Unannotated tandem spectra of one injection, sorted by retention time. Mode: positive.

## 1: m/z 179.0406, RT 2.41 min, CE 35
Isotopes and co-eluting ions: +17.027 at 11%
| mz | relative abundance |
| :--- | :--- |
| 156.8278 | 51 |
| 146.8982 | 49 |
| 138.0493 | 57 |
| 137.0462 | 100 |

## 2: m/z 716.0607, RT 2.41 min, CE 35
| mz | relative abundance |
| :--- | :--- |
| 342.0457 | 28 |
| 340.0487 | 53 |
| 338.0515 | 30 |
| 289.0422 | 39 |
| 288.0417 | 20 |
| 287.0452 | 100 |
| 286.0439 | 20 |
| 285.0481 | 82 |
| 283.0512 | 24 |
| 181.0382 | 42 |
| 179.0412 | 86 |
| 177.0442 | 50 |
| 90.0611 | 27 |
| 88.0641 | 45 |

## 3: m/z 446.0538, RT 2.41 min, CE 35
| mz | relative abundance |
| :--- | :--- |
| 287.3576 | 6 |
| 287.0443 | 10 |
| 285.0490 | 11 |
| 185.1187 | 7 |
| 179.0411 | 50 |
| 177.0441 | 25 |
| 146.0343 | 6 |
| 124.0407 | 6 |
| 105.0907 | 15 |
| 99.0444 | 16 |
| 90.0611 | 36 |
| 88.0641 | 100 |
| 73.0345 | 10 |
| 71.0375 | 31 |

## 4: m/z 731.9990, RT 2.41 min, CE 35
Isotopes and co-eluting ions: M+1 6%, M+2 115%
| mz | relative abundance |
| :--- | :--- |
| 360.9784 | 23 |
| 358.9810 | 57 |
| 356.9840 | 29 |
| 307.9749 | 18 |
| 305.9775 | 71 |
| 303.9805 | 52 |
| 252.9742 | 16 |
| 250.9770 | 19 |
| 199.9707 | 33 |
| 197.9737 | 46 |
| 110.9907 | 20 |
| 108.9935 | 100 |
| 93.9639 | 10 |
| 91.9669 | 65 |

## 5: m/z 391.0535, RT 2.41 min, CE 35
| mz | relative abundance |
| :--- | :--- |
| 379.2924 | 17 |
| 240.2049 | 17 |
| 179.0414 | 20 |
| 177.0435 | 28 |
| 149.0239 | 30 |
| 90.0612 | 19 |
| 88.0642 | 100 |
| 72.0178 | 18 |
| 71.0374 | 21 |
| 68.9248 | 17 |
| 59.0027 | 16 |
| 53.9855 | 16 |

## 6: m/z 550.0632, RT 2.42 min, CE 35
| mz | relative abundance |
| :--- | :--- |
| 444.0591 | 10 |
| 391.0544 | 15 |
| 389.0559 | 10 |
| 338.0520 | 48 |
| 336.0545 | 51 |
| 285.0481 | 80 |
| 283.0510 | 100 |
| 230.0466 | 9 |
| 179.0415 | 43 |
| 177.0441 | 98 |
| 124.0406 | 9 |
| 105.0908 | 9 |
| 88.0641 | 67 |
| 71.0374 | 24 |

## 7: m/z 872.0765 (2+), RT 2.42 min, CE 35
| mz | relative abundance |
| :--- | :--- |
| 499.0594 | 29 |
| 472.5578 | 33 |
| 471.5586 | 44 |
| 470.5607 | 33 |
| 444.0582 | 37 |
| 391.0552 | 38 |
| 340.0486 | 53 |
| 339.0504 | 28 |
| 338.0515 | 100 |
| 336.0546 | 42 |
| 285.0482 | 59 |
| 283.0511 | 47 |
| 179.0413 | 42 |
| 177.0441 | 60 |

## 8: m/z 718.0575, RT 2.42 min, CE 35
| mz | relative abundance |
| :--- | :--- |
| 342.0457 | 32 |
| 340.0489 | 42 |
| 338.0513 | 15 |
| 289.0423 | 57 |
| 288.0417 | 23 |
| 287.0453 | 100 |
| 286.0439 | 14 |
| 285.0480 | 56 |
| 181.0384 | 48 |
| 179.0413 | 83 |
| 177.0442 | 37 |
| 90.0611 | 31 |
| 88.0641 | 42 |
| 71.0375 | 14 |

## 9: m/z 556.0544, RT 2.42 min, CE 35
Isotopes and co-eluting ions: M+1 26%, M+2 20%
| mz | relative abundance |
| :--- | :--- |
| 344.0440 | 17 |
| 342.0453 | 48 |
| 340.0486 | 43 |
| 338.0508 | 21 |
| 289.0424 | 49 |
| 287.0448 | 100 |
| 285.0482 | 62 |
| 232.0446 | 19 |
| 181.0382 | 44 |
| 179.0412 | 77 |
| 177.0440 | 45 |
| 90.0610 | 49 |
| 88.0641 | 71 |
| 71.0373 | 27 |

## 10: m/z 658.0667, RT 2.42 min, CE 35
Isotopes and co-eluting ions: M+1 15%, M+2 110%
| mz | relative abundance |
| :--- | :--- |
| 340.0486 | 17 |
| 338.0524 | 31 |
| 336.0542 | 12 |
| 287.0451 | 28 |
| 285.0482 | 100 |
| 283.0508 | 62 |
| 232.0443 | 10 |
| 179.0414 | 36 |
| 177.0441 | 54 |
| 149.9948 | 8 |
| 149.9798 | 8 |
| 90.0610 | 11 |
| 88.0641 | 40 |
| 71.0374 | 16 |

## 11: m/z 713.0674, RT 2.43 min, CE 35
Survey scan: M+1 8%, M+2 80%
| mz | relative abundance |
| :--- | :--- |
| 342.0459 | 5 |
| 340.0488 | 26 |
| 338.0517 | 30 |
| 336.0547 | 9 |
| 289.0423 | 2 |
| 287.0453 | 13 |
| 285.0482 | 22 |
| 283.0513 | 9 |
| 232.0448 | 2 |
| 181.0384 | 23 |
| 179.0415 | 100 |
| 177.0444 | 89 |
| 88.0640 | 2 |
| 71.0375 | 1 |

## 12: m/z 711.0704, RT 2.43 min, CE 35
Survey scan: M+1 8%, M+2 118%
| mz | relative abundance |
| :--- | :--- |
| 340.0488 | 13 |
| 338.0517 | 40 |
| 336.0547 | 20 |
| 287.0453 | 24 |
| 285.0484 | 100 |
| 283.0513 | 70 |
| 232.0448 | 10 |
| 230.0477 | 9 |
| 181.0384 | 6 |
| 179.0414 | 53 |
| 177.0444 | 81 |
| 90.0612 | 7 |
| 88.0642 | 33 |
| 71.0375 | 19 |

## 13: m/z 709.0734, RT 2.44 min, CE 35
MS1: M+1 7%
| mz | relative abundance |
| :--- | :--- |
| 391.0550 | 4 |
| 338.0515 | 28 |
| 336.0545 | 33 |
| 285.0481 | 62 |
| 283.0511 | 100 |
| 232.0446 | 5 |
| 230.0476 | 10 |
| 194.0707 | 5 |
| 179.0412 | 27 |
| 177.0442 | 88 |
| 105.0906 | 3 |
| 90.0611 | 3 |
| 88.0641 | 31 |
| 71.0375 | 15 |

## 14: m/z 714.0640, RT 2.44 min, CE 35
| mz | relative abundance |
| :--- | :--- |
| 340.0487 | 46 |
| 339.0495 | 17 |
| 338.0517 | 42 |
| 289.0423 | 16 |
| 287.0452 | 73 |
| 286.0440 | 21 |
| 285.0482 | 100 |
| 283.0511 | 36 |
| 181.0383 | 22 |
| 179.0413 | 79 |
| 177.0442 | 64 |
| 90.0612 | 16 |
| 88.0641 | 43 |
| 71.0375 | 18 |

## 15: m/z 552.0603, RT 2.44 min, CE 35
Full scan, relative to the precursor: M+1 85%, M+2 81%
| mz | relative abundance |
| :--- | :--- |
| 444.0592 | 11 |
| 393.0537 | 12 |
| 340.0478 | 36 |
| 338.0515 | 62 |
| 336.0537 | 22 |
| 287.0453 | 43 |
| 285.0482 | 100 |
| 283.0511 | 56 |
| 181.0381 | 16 |
| 179.0413 | 73 |
| 177.0442 | 96 |
| 90.0612 | 21 |
| 88.0641 | 71 |
| 71.0375 | 30 |

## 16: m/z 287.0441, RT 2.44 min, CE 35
| mz | relative abundance |
| :--- | :--- |
| 273.9276 | 42 |
| 255.8381 | 38 |
| 218.1114 | 36 |
| 151.1504 | 35 |
| 148.0033 | 38 |
| 133.0337 | 39 |
| 121.1346 | 42 |
| 117.9374 | 36 |
| 113.0349 | 100 |
| 55.0850 | 33 |

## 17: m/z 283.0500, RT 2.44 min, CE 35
| mz | relative abundance |
| :--- | :--- |
| 252.6040 | 29 |
| 207.1352 | 30 |
| 173.5337 | 100 |
| 164.0124 | 30 |
| 127.8720 | 29 |
| 102.2393 | 31 |
| 96.8438 | 30 |
| 82.4826 | 28 |
| 74.1289 | 29 |
| 66.7294 | 33 |

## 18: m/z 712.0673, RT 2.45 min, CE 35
| mz | relative abundance |
| :--- | :--- |
| 391.0549 | 11 |
| 340.0486 | 28 |
| 339.0492 | 16 |
| 338.0516 | 52 |
| 336.0547 | 22 |
| 287.0452 | 40 |
| 286.0441 | 15 |
| 285.0482 | 100 |
| 283.0512 | 62 |
| 179.0413 | 61 |
| 177.0442 | 76 |
| 90.0612 | 12 |
| 88.0641 | 42 |
| 71.0375 | 21 |

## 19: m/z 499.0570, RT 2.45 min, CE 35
| mz | relative abundance |
| :--- | :--- |
| 338.0515 | 7 |
| 287.0448 | 7 |
| 285.0482 | 18 |
| 275.0100 | 6 |
| 230.0478 | 7 |
| 181.0384 | 15 |
| 179.0412 | 82 |
| 177.0443 | 72 |
| 124.0407 | 6 |
| 105.0904 | 6 |
| 90.0612 | 32 |
| 88.0641 | 100 |
| 73.0345 | 11 |
| 71.0375 | 41 |

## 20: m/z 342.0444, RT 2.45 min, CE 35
| mz | relative abundance |
| :--- | :--- |
| 266.1535 | 27 |
| 152.0571 | 100 |
| 149.9993 | 25 |
| 149.9916 | 37 |
| 149.9767 | 28 |
| 90.0610 | 36 |
| 74.0813 | 25 |
| 58.0653 | 25 |

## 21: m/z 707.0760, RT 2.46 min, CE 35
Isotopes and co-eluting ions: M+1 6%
| mz | relative abundance |
| :--- | :--- |
| 389.0581 | 5 |
| 336.0547 | 37 |
| 283.0512 | 100 |
| 230.0476 | 11 |
| 194.0710 | 3 |
| 177.0443 | 64 |
| 124.0407 | 2 |
| 105.0908 | 2 |
| 88.0641 | 25 |
| 71.0375 | 8 |

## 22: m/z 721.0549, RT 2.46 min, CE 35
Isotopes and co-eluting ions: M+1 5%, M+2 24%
| mz | relative abundance |
| :--- | :--- |
| 344.0430 | 28 |
| 342.0457 | 37 |
| 340.0489 | 17 |
| 291.0394 | 41 |
| 289.0423 | 100 |
| 287.0454 | 82 |
| 285.0479 | 21 |
| 183.0354 | 19 |
| 181.0383 | 77 |
| 179.0413 | 55 |
| 177.0443 | 15 |
| 90.0612 | 36 |
| 88.0641 | 31 |
| 73.0346 | 12 |

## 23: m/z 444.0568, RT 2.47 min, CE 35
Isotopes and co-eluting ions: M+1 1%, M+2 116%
| mz | relative abundance |
| :--- | :--- |
| 350.9221 | 6 |
| 299.1962 | 6 |
| 285.0477 | 7 |
| 283.0499 | 8 |
| 233.9314 | 6 |
| 214.8787 | 7 |
| 192.7952 | 6 |
| 179.0413 | 27 |
| 177.0443 | 51 |
| 124.0409 | 8 |
| 105.0905 | 16 |
| 90.0609 | 20 |
| 88.0641 | 100 |
| 71.0374 | 43 |

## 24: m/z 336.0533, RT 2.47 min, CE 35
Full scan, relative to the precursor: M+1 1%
| mz | relative abundance |
| :--- | :--- |
| 252.8797 | 31 |
| 177.0442 | 43 |
| 103.0759 | 52 |
| 88.0640 | 80 |
| 85.1016 | 44 |
| 71.0858 | 26 |
| 71.0373 | 44 |
| 59.0494 | 100 |
| 57.0701 | 41 |

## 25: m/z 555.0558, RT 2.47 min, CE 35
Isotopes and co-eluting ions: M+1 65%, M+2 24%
| mz | relative abundance |
| :--- | :--- |
| 344.0430 | 15 |
| 342.0458 | 27 |
| 340.0489 | 51 |
| 338.0516 | 28 |
| 289.0429 | 41 |
| 287.0453 | 100 |
| 285.0482 | 94 |
| 283.0506 | 23 |
| 181.0385 | 41 |
| 179.0411 | 93 |
| 177.0442 | 37 |
| 90.0610 | 29 |
| 88.0641 | 63 |
| 71.0374 | 22 |

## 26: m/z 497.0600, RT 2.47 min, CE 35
| mz | relative abundance |
| :--- | :--- |
| 409.1817 | 5 |
| 285.0483 | 12 |
| 283.0505 | 7 |
| 273.2991 | 6 |
| 179.0414 | 52 |
| 177.0442 | 100 |
| 150.9430 | 5 |
| 124.0406 | 12 |
| 105.0904 | 12 |
| 94.1323 | 5 |
| 90.0609 | 11 |
| 88.0641 | 89 |
| 73.0344 | 6 |
| 71.0376 | 39 |

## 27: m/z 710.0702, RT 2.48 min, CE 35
| mz | relative abundance |
| :--- | :--- |
| 391.0551 | 9 |
| 338.0517 | 49 |
| 337.0521 | 13 |
| 336.0547 | 38 |
| 287.0453 | 12 |
| 286.0444 | 11 |
| 285.0482 | 85 |
| 284.0469 | 12 |
| 283.0512 | 100 |
| 230.0477 | 10 |
| 179.0413 | 37 |
| 177.0442 | 83 |
| 88.0641 | 43 |
| 71.0375 | 17 |

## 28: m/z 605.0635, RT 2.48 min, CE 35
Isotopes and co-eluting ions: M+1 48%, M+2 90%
| mz | relative abundance |
| :--- | :--- |
| 444.0586 | 9 |
| 391.0554 | 11 |
| 340.0499 | 19 |
| 338.0521 | 37 |
| 336.0544 | 23 |
| 287.0453 | 29 |
| 285.0482 | 100 |
| 283.0508 | 58 |
| 232.0446 | 10 |
| 179.0412 | 52 |
| 177.0443 | 69 |
| 90.0609 | 11 |
| 88.0641 | 53 |
| 71.0375 | 20 |

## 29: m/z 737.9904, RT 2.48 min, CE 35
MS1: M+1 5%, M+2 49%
| mz | relative abundance |
| :--- | :--- |
| 362.9754 | 52 |
| 360.9783 | 60 |
| 358.9812 | 20 |
| 309.9722 | 42 |
| 307.9745 | 73 |
| 305.9778 | 44 |
| 252.9743 | 20 |
| 201.9678 | 36 |
| 199.9706 | 52 |
| 197.9734 | 20 |
| 110.9906 | 73 |
| 108.9935 | 100 |
| 93.9640 | 36 |
| 91.9669 | 60 |

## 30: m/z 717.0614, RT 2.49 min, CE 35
| mz | relative abundance |
| :--- | :--- |
| 344.0427 | 5 |
| 342.0458 | 21 |
| 340.0487 | 26 |
| 338.0517 | 10 |
| 291.0396 | 2 |
| 289.0423 | 12 |
| 287.0453 | 21 |
| 285.0482 | 13 |
| 283.0512 | 2 |
| 183.0354 | 7 |
| 181.0384 | 58 |
| 179.0414 | 100 |
| 177.0443 | 40 |
| 88.0641 | 2 |

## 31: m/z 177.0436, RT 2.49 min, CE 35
| mz | relative abundance |
| :--- | :--- |
| 136.0623 | 100 |
| 87.9273 | 26 |
| 81.9401 | 26 |
| 73.9147 | 29 |

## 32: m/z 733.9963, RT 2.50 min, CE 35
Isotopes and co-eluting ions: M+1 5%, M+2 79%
| mz | relative abundance |
| :--- | :--- |
| 360.9781 | 47 |
| 358.9811 | 54 |
| 356.9841 | 12 |
| 307.9747 | 42 |
| 305.9777 | 79 |
| 303.9807 | 25 |
| 252.9742 | 15 |
| 201.9678 | 12 |
| 199.9707 | 41 |
| 197.9735 | 33 |
| 110.9907 | 32 |
| 108.9935 | 100 |
| 93.9639 | 18 |
| 91.9669 | 69 |

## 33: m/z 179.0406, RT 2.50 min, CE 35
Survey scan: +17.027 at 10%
| mz | relative abundance |
| :--- | :--- |
| 138.0497 | 73 |
| 138.0439 | 17 |
| 137.0464 | 100 |
| 127.9600 | 13 |
| 52.9560 | 12 |

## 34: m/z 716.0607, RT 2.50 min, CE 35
| mz | relative abundance |
| :--- | :--- |
| 342.0458 | 24 |
| 340.0488 | 51 |
| 338.0517 | 28 |
| 289.0423 | 36 |
| 287.0453 | 100 |
| 286.0441 | 18 |
| 285.0482 | 86 |
| 283.0509 | 21 |
| 181.0383 | 40 |
| 179.0413 | 91 |
| 177.0442 | 47 |
| 90.0612 | 29 |
| 88.0641 | 51 |
| 71.0375 | 22 |

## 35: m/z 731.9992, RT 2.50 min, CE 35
| mz | relative abundance |
| :--- | :--- |
| 360.9780 | 21 |
| 358.9810 | 54 |
| 356.9841 | 22 |
| 307.9748 | 17 |
| 305.9776 | 66 |
| 303.9805 | 44 |
| 252.9743 | 12 |
| 250.9768 | 13 |
| 199.9707 | 27 |
| 197.9736 | 44 |
| 110.9907 | 20 |
| 108.9935 | 100 |
| 93.9640 | 12 |
| 91.9669 | 62 |

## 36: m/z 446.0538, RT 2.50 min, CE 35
| mz | relative abundance |
| :--- | :--- |
| 380.9712 | 6 |
| 289.0388 | 6 |
| 285.0479 | 12 |
| 283.0514 | 7 |
| 181.0386 | 8 |
| 179.0413 | 36 |
| 177.0443 | 18 |
| 107.0875 | 6 |
| 105.0906 | 9 |
| 99.0444 | 15 |
| 90.0612 | 34 |
| 88.0641 | 100 |
| 73.0344 | 7 |
| 71.0375 | 37 |

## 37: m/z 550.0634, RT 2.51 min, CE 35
| mz | relative abundance |
| :--- | :--- |
| 446.0580 | 7 |
| 444.0590 | 9 |
| 391.0564 | 7 |
| 338.0506 | 36 |
| 336.0556 | 32 |
| 285.0479 | 76 |
| 284.9538 | 7 |
| 283.0510 | 82 |
| 230.0472 | 15 |
| 179.0412 | 37 |
| 177.0442 | 100 |
| 105.0905 | 11 |
| 88.0641 | 55 |
| 71.0373 | 21 |

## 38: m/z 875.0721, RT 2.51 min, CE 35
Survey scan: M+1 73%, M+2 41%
| mz | relative abundance |
| :--- | :--- |
| 473.5565 | 32 |
| 472.5562 | 31 |
| 448.0531 | 31 |
| 446.0553 | 44 |
| 395.0491 | 36 |
| 393.0520 | 66 |
| 391.0551 | 47 |
| 342.0460 | 41 |
| 340.0485 | 100 |
| 338.0519 | 86 |
| 287.0451 | 58 |
| 285.0482 | 86 |
| 179.0413 | 87 |
| 177.0442 | 61 |

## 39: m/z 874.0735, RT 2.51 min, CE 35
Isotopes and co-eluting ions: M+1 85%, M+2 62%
| mz | relative abundance |
| :--- | :--- |
| 446.0555 | 35 |
| 444.0593 | 19 |
| 393.0522 | 42 |
| 391.0553 | 33 |
| 342.0457 | 23 |
| 340.0488 | 74 |
| 338.0515 | 100 |
| 336.0548 | 30 |
| 287.0455 | 61 |
| 285.0480 | 85 |
| 283.0511 | 44 |
| 179.0412 | 60 |
| 177.0442 | 62 |
| 88.0640 | 26 |

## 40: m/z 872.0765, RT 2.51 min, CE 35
| mz | relative abundance |
| :--- | :--- |
| 446.0558 | 26 |
| 445.0563 | 21 |
| 444.0585 | 32 |
| 393.0527 | 29 |
| 392.0530 | 26 |
| 391.0550 | 47 |
| 340.0488 | 48 |
| 338.0517 | 100 |
| 336.0546 | 40 |
| 287.0453 | 27 |
| 285.0482 | 91 |
| 283.0510 | 59 |
| 179.0413 | 46 |
| 177.0443 | 75 |

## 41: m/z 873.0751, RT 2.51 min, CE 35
| mz | relative abundance |
| :--- | :--- |
| 472.5582 | 41 |
| 446.0562 | 48 |
| 445.0571 | 43 |
| 444.0583 | 37 |
| 393.0517 | 63 |
| 391.0547 | 53 |
| 340.0486 | 75 |
| 338.0516 | 100 |
| 336.0548 | 45 |
| 287.0455 | 47 |
| 285.0482 | 93 |
| 283.0510 | 56 |
| 179.0414 | 77 |
| 177.0441 | 71 |

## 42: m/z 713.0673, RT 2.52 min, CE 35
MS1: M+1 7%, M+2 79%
| mz | relative abundance |
| :--- | :--- |
| 342.0458 | 5 |
| 340.0488 | 25 |
| 338.0517 | 29 |
| 336.0546 | 8 |
| 289.0427 | 2 |
| 287.0453 | 13 |
| 285.0482 | 22 |
| 283.0512 | 9 |
| 232.0448 | 2 |
| 181.0383 | 23 |
| 179.0415 | 100 |
| 177.0444 | 90 |
| 88.0641 | 2 |
| 71.0375 | 1 |

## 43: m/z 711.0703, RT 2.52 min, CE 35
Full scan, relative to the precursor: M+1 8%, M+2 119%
| mz | relative abundance |
| :--- | :--- |
| 340.0487 | 14 |
| 338.0517 | 41 |
| 336.0547 | 20 |
| 287.0453 | 24 |
| 285.0484 | 100 |
| 283.0513 | 71 |
| 232.0447 | 9 |
| 230.0477 | 10 |
| 181.0384 | 5 |
| 179.0414 | 53 |
| 177.0444 | 78 |
| 90.0612 | 7 |
| 88.0641 | 32 |
| 71.0375 | 17 |

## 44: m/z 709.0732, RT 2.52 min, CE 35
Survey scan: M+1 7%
| mz | relative abundance |
| :--- | :--- |
| 391.0550 | 3 |
| 389.0582 | 3 |
| 338.0516 | 30 |
| 336.0546 | 33 |
| 285.0482 | 65 |
| 283.0512 | 100 |
| 232.0446 | 5 |
| 230.0477 | 11 |
| 194.0708 | 5 |
| 179.0413 | 28 |
| 177.0443 | 88 |
| 105.0907 | 2 |
| 88.0641 | 27 |
| 71.0375 | 16 |

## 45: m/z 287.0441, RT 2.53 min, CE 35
| mz | relative abundance |
| :--- | :--- |
| 276.9965 | 34 |
| 226.9003 | 30 |
| 221.9488 | 34 |
| 128.1637 | 28 |
| 113.0349 | 100 |

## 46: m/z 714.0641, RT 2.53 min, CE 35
| mz | relative abundance |
| :--- | :--- |
| 340.0487 | 42 |
| 339.0492 | 16 |
| 338.0516 | 48 |
| 289.0421 | 16 |
| 287.0453 | 72 |
| 286.0443 | 18 |
| 285.0482 | 100 |
| 283.0512 | 36 |
| 181.0383 | 22 |
| 179.0413 | 72 |
| 177.0442 | 61 |
| 90.0611 | 15 |
| 88.0641 | 43 |
| 71.0375 | 20 |

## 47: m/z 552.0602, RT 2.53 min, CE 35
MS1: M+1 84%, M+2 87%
| mz | relative abundance |
| :--- | :--- |
| 391.0552 | 12 |
| 340.0482 | 23 |
| 338.0515 | 49 |
| 336.0553 | 22 |
| 287.0455 | 40 |
| 285.0483 | 100 |
| 283.0514 | 47 |
| 232.0450 | 11 |
| 181.0381 | 17 |
| 179.0414 | 74 |
| 177.0443 | 88 |
| 90.0609 | 14 |
| 88.0641 | 73 |
| 71.0377 | 22 |

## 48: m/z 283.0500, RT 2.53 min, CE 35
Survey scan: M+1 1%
| mz | relative abundance |
| :--- | :--- |
| 146.1556 | 92 |
| 134.9079 | 82 |
| 134.0967 | 93 |
| 129.0852 | 99 |
| 94.9236 | 91 |
| 65.9702 | 100 |

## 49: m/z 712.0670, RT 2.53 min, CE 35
| mz | relative abundance |
| :--- | :--- |
| 340.0488 | 27 |
| 339.0496 | 15 |
| 338.0515 | 49 |
| 337.0528 | 10 |
| 336.0544 | 20 |
| 287.0452 | 39 |
| 286.0438 | 15 |
| 285.0482 | 100 |
| 284.0470 | 10 |
| 283.0512 | 57 |
| 179.0413 | 58 |
| 177.0442 | 77 |
| 88.0641 | 46 |
| 71.0375 | 20 |

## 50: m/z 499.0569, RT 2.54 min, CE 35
| mz | relative abundance |
| :--- | :--- |
| 418.3012 | 7 |
| 287.0457 | 14 |
| 285.0483 | 17 |
| 283.0513 | 12 |
| 181.0381 | 19 |
| 179.0413 | 96 |
| 177.0443 | 81 |
| 124.0407 | 9 |
| 108.0224 | 7 |
| 105.0904 | 9 |
| 90.0612 | 32 |
| 88.0641 | 100 |
| 73.0344 | 9 |
| 71.0375 | 33 |

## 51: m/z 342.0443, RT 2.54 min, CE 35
| mz | relative abundance |
| :--- | :--- |
| 233.2275 | 34 |
| 229.1550 | 32 |
| 227.0324 | 31 |
| 211.0635 | 29 |
| 160.9048 | 31 |
| 152.0571 | 100 |
| 141.0775 | 29 |
| 124.0295 | 35 |
| 90.0611 | 45 |
| 70.0654 | 39 |
| 69.0352 | 32 |
| 64.0775 | 36 |
| 58.0655 | 59 |
| 50.9380 | 33 |

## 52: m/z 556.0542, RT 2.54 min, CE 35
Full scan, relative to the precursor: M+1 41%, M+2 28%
| mz | relative abundance |
| :--- | :--- |
| 366.4479 | 15 |
| 342.0457 | 39 |
| 340.0489 | 42 |
| 289.0421 | 57 |
| 287.0457 | 100 |
| 285.0483 | 48 |
| 181.0382 | 43 |
| 179.0413 | 65 |
| 177.0437 | 37 |
| 149.9970 | 18 |
| 125.0005 | 16 |
| 90.0609 | 51 |
| 88.0638 | 50 |
| 71.0375 | 18 |

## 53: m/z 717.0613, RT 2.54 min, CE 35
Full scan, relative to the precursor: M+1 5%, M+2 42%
| mz | relative abundance |
| :--- | :--- |
| 344.0429 | 5 |
| 342.0459 | 21 |
| 340.0488 | 25 |
| 338.0516 | 11 |
| 291.0394 | 2 |
| 289.0423 | 11 |
| 287.0453 | 24 |
| 285.0482 | 15 |
| 283.0508 | 3 |
| 183.0354 | 8 |
| 181.0384 | 56 |
| 179.0414 | 100 |
| 177.0443 | 41 |
| 88.0641 | 1 |

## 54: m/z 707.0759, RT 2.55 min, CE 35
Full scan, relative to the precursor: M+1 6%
| mz | relative abundance |
| :--- | :--- |
| 389.0585 | 5 |
| 336.0547 | 37 |
| 283.0511 | 100 |
| 230.0477 | 9 |
| 194.0703 | 4 |
| 177.0442 | 61 |
| 124.0406 | 2 |
| 105.0906 | 3 |
| 88.0641 | 26 |
| 71.0375 | 7 |

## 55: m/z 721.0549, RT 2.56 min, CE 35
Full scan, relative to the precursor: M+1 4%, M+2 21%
| mz | relative abundance |
| :--- | :--- |
| 344.0433 | 25 |
| 342.0457 | 38 |
| 340.0490 | 15 |
| 291.0392 | 40 |
| 289.0424 | 100 |
| 287.0452 | 86 |
| 285.0484 | 22 |
| 183.0353 | 25 |
| 181.0383 | 83 |
| 179.0414 | 64 |
| 177.0439 | 14 |
| 90.0611 | 34 |
| 88.0641 | 35 |
| 71.0373 | 12 |

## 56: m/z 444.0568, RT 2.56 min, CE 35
| mz | relative abundance |
| :--- | :--- |
| 437.2653 | 18 |
| 225.7480 | 18 |
| 195.8017 | 16 |
| 179.0417 | 20 |
| 177.0442 | 44 |
| 163.8384 | 17 |
| 90.0611 | 25 |
| 88.0641 | 100 |
| 79.9554 | 15 |
| 75.9989 | 18 |
| 71.0373 | 50 |
| 69.0218 | 16 |

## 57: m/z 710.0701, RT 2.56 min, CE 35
| mz | relative abundance |
| :--- | :--- |
| 391.0554 | 8 |
| 340.0490 | 11 |
| 338.0512 | 41 |
| 337.0525 | 16 |
| 336.0543 | 34 |
| 287.0448 | 11 |
| 286.0443 | 14 |
| 285.0481 | 98 |
| 284.0466 | 16 |
| 283.0511 | 94 |
| 179.0413 | 39 |
| 177.0442 | 100 |
| 88.0640 | 47 |
| 71.0375 | 15 |

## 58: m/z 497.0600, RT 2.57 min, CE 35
| mz | relative abundance |
| :--- | :--- |
| 373.8199 | 12 |
| 283.0492 | 11 |
| 221.7945 | 10 |
| 179.0411 | 36 |
| 177.0444 | 86 |
| 125.1288 | 12 |
| 115.8429 | 13 |
| 105.0907 | 15 |
| 98.9505 | 11 |
| 90.0613 | 10 |
| 88.0641 | 100 |
| 71.0373 | 31 |

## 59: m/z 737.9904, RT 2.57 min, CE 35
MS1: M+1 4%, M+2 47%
| mz | relative abundance |
| :--- | :--- |
| 362.9751 | 50 |
| 360.9782 | 58 |
| 358.9812 | 21 |
| 309.9717 | 43 |
| 307.9746 | 78 |
| 305.9776 | 43 |
| 252.9737 | 18 |
| 201.9680 | 29 |
| 199.9707 | 56 |
| 197.9736 | 17 |
| 110.9906 | 56 |
| 108.9935 | 100 |
| 93.9640 | 40 |
| 91.9669 | 63 |

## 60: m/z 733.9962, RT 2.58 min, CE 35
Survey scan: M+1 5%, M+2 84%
| mz | relative abundance |
| :--- | :--- |
| 360.9781 | 42 |
| 358.9808 | 54 |
| 356.9836 | 12 |
| 307.9747 | 42 |
| 305.9775 | 65 |
| 303.9805 | 22 |
| 252.9741 | 15 |
| 201.9681 | 12 |
| 199.9707 | 45 |
| 197.9736 | 34 |
| 110.9906 | 34 |
| 108.9935 | 100 |
| 93.9640 | 18 |
| 91.9669 | 67 |

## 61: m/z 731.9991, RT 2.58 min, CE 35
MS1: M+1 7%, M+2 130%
| mz | relative abundance |
| :--- | :--- |
| 360.9783 | 21 |
| 358.9811 | 56 |
| 356.9838 | 30 |
| 307.9750 | 19 |
| 305.9775 | 69 |
| 303.9805 | 47 |
| 252.9742 | 12 |
| 250.9772 | 13 |
| 199.9707 | 32 |
| 197.9735 | 44 |
| 110.9907 | 17 |
| 108.9934 | 100 |
| 93.9639 | 14 |
| 91.9669 | 61 |

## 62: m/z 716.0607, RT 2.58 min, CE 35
| mz | relative abundance |
| :--- | :--- |
| 342.0456 | 25 |
| 340.0487 | 45 |
| 338.0520 | 24 |
| 290.0040 | 22 |
| 289.0427 | 29 |
| 288.0068 | 15 |
| 287.0452 | 100 |
| 286.0452 | 21 |
| 285.0483 | 94 |
| 181.0381 | 33 |
| 179.0413 | 89 |
| 177.0441 | 44 |
| 90.0612 | 23 |
| 88.0641 | 45 |

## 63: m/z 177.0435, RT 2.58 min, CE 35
| mz | relative abundance |
| :--- | :--- |
| 174.3757 | 17 |
| 160.6367 | 18 |
| 156.5767 | 17 |
| 136.0624 | 100 |
| 131.3187 | 18 |
| 116.2132 | 16 |
| 95.6353 | 16 |
| 91.3909 | 14 |
| 68.2924 | 18 |
| 60.4301 | 15 |
| 59.7843 | 15 |
| 53.6164 | 16 |
| 53.3888 | 17 |
| 50.1936 | 20 |

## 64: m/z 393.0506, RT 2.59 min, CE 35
| mz | relative abundance |
| :--- | :--- |
| 376.2612 | 100 |
| 358.2506 | 2 |
| 302.1876 | 19 |
| 293.1872 | 9 |
| 292.2032 | 8 |
| 275.1765 | 7 |
| 219.1137 | 2 |
| 218.1297 | 4 |
| 210.1133 | 1 |
| 209.1293 | 10 |
| 208.1452 | 1 |
| 126.0555 | 2 |
| 125.0715 | 1 |
| 57.0703 | 9 |

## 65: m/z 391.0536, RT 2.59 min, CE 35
| mz | relative abundance |
| :--- | :--- |
| 383.4489 | 25 |
| 223.1281 | 27 |
| 149.0237 | 100 |
| 140.0793 | 28 |
| 113.1544 | 26 |
| 101.1345 | 25 |
| 63.9763 | 23 |

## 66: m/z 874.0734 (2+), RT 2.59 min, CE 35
| mz | relative abundance |
| :--- | :--- |
| 1224.0200 | 49 |
| 1014.7559 | 49 |
| 700.6210 | 53 |
| 445.0568 | 57 |
| 393.0526 | 65 |
| 340.0492 | 100 |
| 336.0553 | 55 |
| 295.6537 | 42 |
| 287.0447 | 53 |
| 179.0414 | 69 |
| 174.4015 | 48 |
| 112.8959 | 43 |
| 88.8562 | 45 |
| 56.2757 | 43 |

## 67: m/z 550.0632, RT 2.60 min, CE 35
| mz | relative abundance |
| :--- | :--- |
| 418.3704 | 44 |
| 388.4495 | 42 |
| 378.0378 | 35 |
| 311.8793 | 40 |
| 311.6870 | 46 |
| 283.0501 | 67 |
| 219.8134 | 33 |
| 213.0540 | 42 |
| 177.0439 | 67 |
| 136.0620 | 100 |
| 59.8965 | 33 |

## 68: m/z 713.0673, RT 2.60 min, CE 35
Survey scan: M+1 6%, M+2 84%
| mz | relative abundance |
| :--- | :--- |
| 342.0464 | 4 |
| 340.0485 | 22 |
| 338.0515 | 29 |
| 336.0545 | 8 |
| 289.0423 | 2 |
| 287.0451 | 16 |
| 285.0482 | 28 |
| 283.0508 | 13 |
| 232.0446 | 2 |
| 181.0383 | 21 |
| 179.0413 | 100 |
| 177.0442 | 83 |
| 88.0640 | 2 |
| 71.0376 | 1 |

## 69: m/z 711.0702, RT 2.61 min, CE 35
| mz | relative abundance |
| :--- | :--- |
| 391.0551 | 6 |
| 340.0486 | 13 |
| 338.0517 | 37 |
| 336.0550 | 21 |
| 287.0451 | 27 |
| 285.0481 | 100 |
| 283.0511 | 77 |
| 232.0448 | 10 |
| 230.0472 | 8 |
| 179.0413 | 53 |
| 177.0442 | 77 |
| 90.0611 | 8 |
| 88.0641 | 42 |
| 71.0375 | 17 |

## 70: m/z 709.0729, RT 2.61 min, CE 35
| mz | relative abundance |
| :--- | :--- |
| 391.0566 | 5 |
| 338.0517 | 23 |
| 336.0545 | 30 |
| 285.0483 | 62 |
| 283.0511 | 100 |
| 232.0445 | 6 |
| 230.0477 | 12 |
| 194.0709 | 4 |
| 179.0413 | 22 |
| 177.0441 | 78 |
| 112.8962 | 5 |
| 105.0905 | 4 |
| 88.0641 | 39 |
| 71.0373 | 11 |

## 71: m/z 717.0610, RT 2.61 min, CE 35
| mz | relative abundance |
| :--- | :--- |
| 342.0460 | 26 |
| 340.0488 | 41 |
| 338.0520 | 15 |
| 289.0423 | 46 |
| 287.0452 | 100 |
| 285.0480 | 71 |
| 234.0413 | 13 |
| 232.0451 | 11 |
| 181.0382 | 39 |
| 179.0411 | 79 |
| 177.0440 | 26 |
| 90.0611 | 22 |
| 88.0641 | 38 |
| 71.0373 | 14 |

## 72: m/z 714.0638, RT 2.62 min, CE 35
| mz | relative abundance |
| :--- | :--- |
| 359.7280 | 24 |
| 340.0492 | 23 |
| 338.0517 | 49 |
| 287.0452 | 45 |
| 285.0479 | 100 |
| 179.0410 | 62 |
| 177.0439 | 30 |
| 157.0895 | 24 |
| 114.8935 | 28 |
| 112.8963 | 39 |
| 88.0639 | 42 |
| 71.0374 | 27 |

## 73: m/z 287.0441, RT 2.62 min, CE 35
| mz | relative abundance |
| :--- | :--- |
| 284.7380 | 95 |
| 249.1580 | 92 |
| 234.8732 | 95 |
| 219.2025 | 97 |
| 216.9876 | 100 |
| 187.9065 | 86 |
| 172.1544 | 92 |
| 170.2140 | 82 |
| 106.1027 | 87 |

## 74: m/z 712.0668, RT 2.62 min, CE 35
| mz | relative abundance |
| :--- | :--- |
| 648.6285 | 38 |
| 533.3726 | 42 |
| 444.1739 | 41 |
| 287.0454 | 60 |
| 285.0484 | 90 |
| 283.0506 | 61 |
| 179.0409 | 54 |
| 177.0441 | 57 |
| 112.8961 | 100 |
| 88.0641 | 58 |
| 59.9011 | 39 |

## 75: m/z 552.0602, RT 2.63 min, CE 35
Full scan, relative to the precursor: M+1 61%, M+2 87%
| mz | relative abundance |
| :--- | :--- |
| 526.8243 | 37 |
| 357.2911 | 29 |
| 319.8901 | 32 |
| 150.0007 | 31 |
| 149.9910 | 30 |
| 119.0859 | 100 |
| 73.0675 | 30 |
| 53.8937 | 30 |
| 50.9214 | 28 |

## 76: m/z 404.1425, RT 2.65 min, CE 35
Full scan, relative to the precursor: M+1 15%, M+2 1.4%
| mz | relative abundance |
| :--- | :--- |
| 268.1050 | 34 |
| 136.0624 | 100 |

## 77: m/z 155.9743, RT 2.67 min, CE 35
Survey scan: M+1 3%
| mz | relative abundance |
| :--- | :--- |
| 119.1253 | 22 |
| 115.0952 | 18 |
| 114.0920 | 100 |
| 102.4922 | 19 |
| 67.4512 | 18 |
| 65.4541 | 23 |
| 62.8751 | 18 |
| 57.3923 | 18 |
| 56.5042 | 22 |
| 53.6436 | 18 |

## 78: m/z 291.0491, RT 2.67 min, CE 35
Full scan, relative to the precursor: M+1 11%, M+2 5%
| mz | relative abundance |
| :--- | :--- |
| 291.0502 | 16 |
| 199.8661 | 10 |
| 175.0024 | 100 |
| 160.9128 | 9 |
| 148.1404 | 9 |
| 134.9473 | 10 |
| 112.8960 | 40 |
| 57.0337 | 20 |
| 52.9272 | 10 |

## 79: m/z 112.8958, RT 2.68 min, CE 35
| mz | relative abundance |
| :--- | :--- |
| 112.8962 | 100 |
| 95.7638 | 58 |
| 70.6943 | 58 |
| 70.2119 | 55 |
| 67.4445 | 55 |
| 62.2397 | 56 |
| 53.1847 | 58 |

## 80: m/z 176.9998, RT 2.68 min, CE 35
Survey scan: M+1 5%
| mz | relative abundance |
| :--- | :--- |
| 136.0621 | 100 |
| 59.9816 | 38 |
| 56.9258 | 37 |
| 52.0007 | 32 |

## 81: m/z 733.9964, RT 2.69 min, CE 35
| mz | relative abundance |
| :--- | :--- |
| 431.9176 | 29 |
| 360.9767 | 36 |
| 358.9799 | 59 |
| 307.9742 | 54 |
| 305.9776 | 67 |
| 303.9793 | 41 |
| 263.2467 | 29 |
| 199.9710 | 40 |
| 149.9927 | 33 |
| 149.9715 | 30 |
| 112.8961 | 37 |
| 110.9903 | 32 |
| 108.9932 | 100 |
| 91.9668 | 39 |

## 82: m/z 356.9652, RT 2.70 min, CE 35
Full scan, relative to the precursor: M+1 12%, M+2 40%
| mz | relative abundance |
| :--- | :--- |
| 219.1201 | 2 |
| 183.0631 | 3 |
| 170.1348 | 2 |
| 141.1666 | 2 |
| 112.8963 | 100 |

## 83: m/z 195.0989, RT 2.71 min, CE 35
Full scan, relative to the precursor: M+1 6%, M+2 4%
| mz | relative abundance |
| :--- | :--- |
| 173.5473 | 3 |
| 162.2629 | 1 |
| 65.3575 | 1 |
| 59.0608 | 100 |

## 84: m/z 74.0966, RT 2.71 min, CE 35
| mz | relative abundance |
| :--- | :--- |
| 74.0968 | 100 |
| 61.3404 | 8 |
| 52.5344 | 9 |

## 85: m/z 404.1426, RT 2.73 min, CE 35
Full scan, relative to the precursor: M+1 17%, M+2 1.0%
| mz | relative abundance |
| :--- | :--- |
| 268.1051 | 34 |
| 136.0624 | 100 |

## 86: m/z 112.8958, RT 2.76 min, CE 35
| mz | relative abundance |
| :--- | :--- |
| 112.8962 | 100 |
| 104.8417 | 41 |
| 104.2314 | 44 |
| 101.1095 | 41 |
| 63.7318 | 38 |
| 53.7314 | 40 |

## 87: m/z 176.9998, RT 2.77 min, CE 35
| mz | relative abundance |
| :--- | :--- |
| 150.8794 | 77 |
| 136.0621 | 100 |
| 117.4502 | 75 |
| 99.6126 | 80 |
| 91.8285 | 71 |
| 87.3466 | 77 |
| 78.1192 | 79 |
| 62.3220 | 75 |
| 52.9044 | 81 |

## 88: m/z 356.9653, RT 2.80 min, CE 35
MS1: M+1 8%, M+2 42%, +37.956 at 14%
| mz | relative abundance |
| :--- | :--- |
| 319.7960 | 6 |
| 173.5360 | 12 |
| 156.5492 | 6 |
| 112.8963 | 100 |
| 107.7529 | 5 |
| 104.4518 | 5 |
| 96.1412 | 5 |
| 58.8578 | 5 |
| 58.1340 | 5 |
| 56.4723 | 6 |
| 56.4508 | 5 |
| 55.0900 | 5 |

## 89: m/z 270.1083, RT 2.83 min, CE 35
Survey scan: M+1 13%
| mz | relative abundance |
| :--- | :--- |
| 270.1092 | 7 |
| 138.0689 | 11 |
| 138.0627 | 10 |
| 137.0655 | 35 |
| 137.0593 | 11 |
| 136.0623 | 100 |
| 119.0354 | 2 |

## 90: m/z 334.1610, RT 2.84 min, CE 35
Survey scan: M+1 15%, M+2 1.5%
| mz | relative abundance |
| :--- | :--- |
| 112.8963 | 9 |
| 59.0608 | 100 |

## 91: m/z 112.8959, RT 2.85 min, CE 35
| mz | relative abundance |
| :--- | :--- |
| 112.8962 | 100 |
| 106.9315 | 59 |
| 89.0077 | 52 |
| 76.0511 | 69 |
| 59.0190 | 62 |

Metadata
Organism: Vibrio cholerae
MS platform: Thermo Fusion Orbitrap
Sample: strain: N16961 background; material: bacterial cells; method: hilic pos; factor: mutanat; sample source: Bacterial origin
Data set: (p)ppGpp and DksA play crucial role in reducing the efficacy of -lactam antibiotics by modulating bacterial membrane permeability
